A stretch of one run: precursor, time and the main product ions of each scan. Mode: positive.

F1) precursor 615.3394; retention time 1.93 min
- {247.1172, 100.0}
- {369.1787, 30.6}
- {209.0950, 20.7}
- {249.1134, 17.6}
- {248.1167, 14.1}
- {351.1716, 12.7}
- {358.1586, 11.7}
- {370.1907, 11.5}
- {240.1333, 10.8}
- {150.0624, 9.3}

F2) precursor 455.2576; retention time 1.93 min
- {215.1447, 100.0}
- {216.1486, 17.4}
- {84.0478, 14.3}
- {195.0850, 13.7}
- {213.1256, 12.4}
- {169.1318, 12.2}
- {167.0883, 10.4}
- {181.1022, 10.4}
- {70.0697, 9.6}
- {414.1776, 9.1}

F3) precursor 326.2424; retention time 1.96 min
- {213.1276, 100.0}
- {214.1312, 14.8}
- {172.0511, 10.4}
- {183.1495, 8.9}
- {116.0750, 8.6}
- {229.1576, 7.1}
- {71.0763, 6.9}
- {190.0364, 6.2}
- {70.0728, 6.0}
- {272.1648, 5.5}

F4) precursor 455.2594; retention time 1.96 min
- {215.1446, 100.0}
- {167.0853, 19.4}
- {70.0697, 12.7}
- {169.1385, 12.7}
- {281.1276, 8.6}
- {253.0830, 8.3}
- {195.0775, 6.2}
- {211.1426, 6.0}
- {216.1480, 6.0}
- {130.0884, 5.8}

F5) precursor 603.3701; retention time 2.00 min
- {244.1348, 100.0}
- {197.1312, 27.0}
- {169.1358, 21.0}
- {245.1325, 15.2}
- {147.0796, 13.8}
- {407.2002, 13.4}
- {136.0787, 9.2}
- {227.1147, 9.2}
- {261.1237, 7.9}
- {328.1159, 6.7}

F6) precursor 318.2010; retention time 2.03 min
- {300.1725, 100.0}
- {227.1253, 54.2}
- {244.1682, 38.5}
- {70.0715, 21.7}
- {125.0790, 21.1}
- {181.1023, 20.9}
- {301.1786, 20.1}
- {120.0861, 19.7}
- {153.1033, 18.8}
- {147.1161, 15.1}

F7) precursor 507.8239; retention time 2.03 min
- {217.1207, 100.0}
- {474.2122, 80.6}
- {314.1756, 79.2}
- {363.1827, 44.9}
- {110.0753, 39.6}
- {346.1607, 31.9}
- {345.1667, 31.0}
- {266.1260, 28.8}
- {473.2308, 28.8}
- {315.1840, 24.4}

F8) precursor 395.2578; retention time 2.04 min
- {266.1308, 100.0}
- {217.1225, 66.9}
- {110.0769, 64.9}
- {249.1032, 51.6}
- {155.0960, 50.7}
- {168.1021, 23.2}
- {328.1427, 21.7}
- {111.0744, 20.0}
- {346.1565, 20.0}
- {314.1662, 19.1}

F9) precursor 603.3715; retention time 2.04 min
- {244.1335, 100.0}
- {197.1319, 34.6}
- {407.1955, 12.5}
- {245.1361, 10.6}
- {147.0810, 10.2}
- {169.1384, 9.2}
- {233.1330, 7.8}
- {261.1314, 7.2}
- {70.0702, 7.1}
- {227.1050, 5.8}

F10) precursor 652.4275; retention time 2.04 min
- {314.1752, 100.0}
- {217.1227, 29.1}
- {339.2090, 14.7}
- {208.1160, 14.6}
- {322.1804, 10.7}
- {634.3596, 9.9}
- {226.1223, 9.9}
- {321.1946, 7.6}
- {315.1794, 6.5}
- {209.1006, 6.1}

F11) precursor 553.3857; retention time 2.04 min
- {244.1340, 100.0}
- {211.1462, 20.2}
- {147.0816, 14.1}
- {227.1088, 11.5}
- {183.1463, 9.5}
- {184.1470, 8.7}
- {292.2024, 8.5}
- {245.1389, 7.9}
- {386.1302, 7.7}
- {195.0822, 7.5}

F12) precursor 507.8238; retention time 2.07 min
- {217.1238, 100.0}
- {266.1292, 61.4}
- {314.1768, 54.9}
- {474.2104, 36.4}
- {363.1790, 31.1}
- {345.1729, 21.9}
- {155.0972, 20.0}
- {235.1259, 16.9}
- {473.2197, 16.7}
- {237.1197, 16.7}

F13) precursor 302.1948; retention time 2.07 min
- {233.1329, 100.0}
- {136.0791, 64.0}
- {197.1334, 42.2}
- {70.0715, 37.2}
- {169.1374, 29.8}
- {130.0547, 25.4}
- {244.1293, 20.9}
- {73.1002, 14.2}
- {72.0877, 13.9}
- {228.1168, 13.6}

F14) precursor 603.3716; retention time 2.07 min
- {244.1344, 100.0}
- {197.1322, 20.7}
- {245.1391, 13.6}
- {147.0796, 12.8}
- {261.1256, 9.1}
- {227.1072, 7.1}
- {407.1965, 7.0}
- {233.1345, 6.5}
- {504.2482, 6.4}
- {360.1965, 6.0}

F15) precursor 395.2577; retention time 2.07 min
- {266.1299, 100.0}
- {110.0763, 92.2}
- {155.0985, 49.0}
- {217.1236, 41.2}
- {249.0999, 36.1}
- {70.0697, 26.8}
- {221.1054, 18.8}
- {209.1041, 18.1}
- {238.1405, 16.8}
- {322.1881, 15.9}

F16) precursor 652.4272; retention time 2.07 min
- {314.1765, 100.0}
- {217.1246, 28.7}
- {315.1783, 20.1}
- {322.1848, 14.3}
- {208.1130, 13.0}
- {339.2049, 12.6}
- {634.3596, 8.9}
- {209.0998, 8.9}
- {181.1062, 7.1}
- {226.1220, 6.5}

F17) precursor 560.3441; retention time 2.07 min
- {217.1228, 100.0}
- {231.1033, 44.3}
- {203.1062, 29.3}
- {218.1250, 9.2}
- {245.1199, 8.6}
- {86.1009, 4.4}
- {232.1088, 3.9}
- {168.0700, 3.8}
- {140.0811, 2.7}
- {199.1175, 2.7}

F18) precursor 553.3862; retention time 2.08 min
- {244.1345, 100.0}
- {147.0830, 26.8}
- {211.1481, 25.6}
- {245.1369, 13.5}
- {310.2102, 11.0}
- {227.1090, 10.4}
- {212.1114, 10.2}
- {169.1325, 9.1}
- {167.0873, 8.5}
- {184.1135, 7.2}

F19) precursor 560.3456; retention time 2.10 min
- {217.1228, 100.0}
- {231.1032, 39.5}
- {203.1071, 31.8}
- {218.1241, 11.3}
- {245.1202, 8.0}
- {170.0477, 6.8}
- {140.0744, 6.5}
- {86.1019, 6.0}
- {169.0984, 5.5}
- {392.1782, 4.7}

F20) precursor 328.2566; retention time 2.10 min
- {229.1590, 100.0}
- {70.0693, 26.4}
- {215.1397, 15.2}
- {181.1053, 10.5}
- {276.1796, 9.6}
- {183.1561, 8.6}
- {213.1219, 8.1}
- {169.1429, 7.7}
- {230.1685, 7.5}
- {209.0961, 6.9}

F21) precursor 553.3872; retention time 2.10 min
- {244.1342, 100.0}
- {211.1472, 29.7}
- {183.1551, 20.5}
- {147.0820, 16.9}
- {245.1384, 10.0}
- {201.1258, 8.3}
- {212.1105, 7.5}
- {70.0696, 5.9}
- {327.1724, 5.4}
- {227.1142, 4.7}

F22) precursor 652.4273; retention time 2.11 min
- {314.1759, 100.0}
- {217.1223, 49.3}
- {315.1762, 31.2}
- {322.1751, 30.1}
- {339.2028, 26.9}
- {208.1127, 19.3}
- {181.1011, 17.5}
- {321.1995, 16.6}
- {634.3551, 16.4}
- {635.3538, 14.6}

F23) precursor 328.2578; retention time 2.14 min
- {215.1463, 100.0}
- {229.1566, 75.4}
- {70.0697, 52.1}
- {86.0995, 31.3}
- {216.1482, 24.8}
- {230.1619, 15.3}
- {71.0709, 12.4}
- {181.1194, 12.2}
- {185.1823, 10.7}
- {260.1179, 10.0}

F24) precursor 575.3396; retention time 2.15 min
- {428.2155, 100.0}
- {217.1375, 51.2}
- {245.1389, 49.4}
- {226.1261, 21.0}
- {331.1577, 20.7}
- {252.1003, 19.8}
- {229.1575, 14.9}
- {350.2149, 13.5}
- {447.2700, 12.9}
- {324.1813, 12.1}

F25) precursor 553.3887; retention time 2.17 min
- {244.1363, 100.0}
- {211.1499, 17.3}
- {183.1536, 11.0}
- {147.0808, 10.5}
- {245.1373, 9.9}
- {310.2152, 4.4}
- {227.1100, 3.6}
- {197.1317, 3.2}
- {169.1368, 2.8}
- {343.2023, 2.5}

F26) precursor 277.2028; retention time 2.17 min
- {183.1550, 100.0}
- {70.0684, 52.8}
- {211.1511, 49.2}
- {169.1391, 43.1}
- {86.1010, 38.6}
- {244.1324, 30.5}
- {98.0705, 26.4}
- {147.0777, 23.9}
- {227.1074, 18.0}
- {130.0557, 17.5}

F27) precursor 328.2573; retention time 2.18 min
- {215.1464, 100.0}
- {229.1576, 21.3}
- {216.1439, 14.2}
- {86.1000, 12.0}
- {169.1373, 9.6}
- {233.0921, 9.4}
- {172.0405, 7.6}
- {211.1483, 6.3}
- {70.0720, 6.1}
- {257.1455, 6.1}

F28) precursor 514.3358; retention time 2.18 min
- {415.2237, 100.0}
- {284.1281, 86.1}
- {197.1343, 31.1}
- {155.0885, 27.5}
- {243.1383, 23.6}
- {169.1402, 19.6}
- {187.0767, 19.3}
- {383.1962, 19.3}
- {318.1723, 16.3}
- {254.1530, 13.8}

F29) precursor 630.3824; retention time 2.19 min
- {244.1346, 100.0}
- {245.1320, 27.0}
- {391.1976, 16.6}
- {129.1111, 13.5}
- {147.0811, 11.9}
- {388.2072, 11.6}
- {387.2125, 8.7}
- {263.1391, 8.1}
- {415.2155, 7.8}
- {370.2036, 7.3}

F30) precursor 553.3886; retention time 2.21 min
- {244.1336, 100.0}
- {211.1495, 32.5}
- {147.0802, 17.4}
- {183.1543, 17.1}
- {245.1365, 9.7}
- {227.1106, 8.6}
- {70.0690, 8.3}
- {229.1591, 8.0}
- {230.1152, 7.0}
- {310.2190, 5.3}

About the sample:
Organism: Pseudomonas aeruginosa
Mass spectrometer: microTOF LC
Strain: PA14
Genotype: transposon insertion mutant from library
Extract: ethyl acetate/methanol
Dataset: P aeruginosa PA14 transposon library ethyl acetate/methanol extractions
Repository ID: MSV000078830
